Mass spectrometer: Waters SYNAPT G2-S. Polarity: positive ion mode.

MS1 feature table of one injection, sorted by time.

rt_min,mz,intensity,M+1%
9.36,300.290,2.5e3,-
9.40,638.608,5.0e3,-
9.40,509.457,3.1e3,-
9.40,553.638,2.6e3,-
9.43,516.303,8.9e3,-
9.43,521.456,6.0e3,-
9.43,731.423,5.0e3,-
9.43,538.542,3.3e3,-
9.43,687.558,3.0e3,-
9.48,115.021,1.3e4,-
9.48,55.018,1.2e4,-
9.48,89.006,1.1e4,-
9.48,546.455,1.0e4,-
9.48,588.467,8.2e3,-
9.48,700.569,7.8e3,49
9.48,559.450,7.5e3,-
9.48,574.486,7.3e3,-
9.48,616.532,5.3e3,-
9.48,301.219,4.9e3,-
9.48,602.482,4.0e3,-
9.48,653.571,2.9e3,-
9.51,728.597,1.0e4,53
9.51,532.386,4.9e3,-
9.51,533.386,3.4e3,-
9.51,1185.851,2.6e3,-
9.51,804.489,2.6e3,-
9.51,743.622,2.1e3,-
9.55,1199.842,5.7e3,-
9.55,547.472,5.5e3,-
9.55,393.210,3.1e3,-
9.55,671.565,2.6e3,-
9.58,906.686,3.5e3,-
9.58,965.717,2.6e3,-
9.58,670.625,2.4e3,-
9.62,558.418,2.3e3,-
9.65,680.480,1.5e4,-
9.65,775.553,1.3e4,68
9.65,759.522,1.2e4,51
9.65,731.492,1.0e4,51
9.65,766.552,9.7e3,-
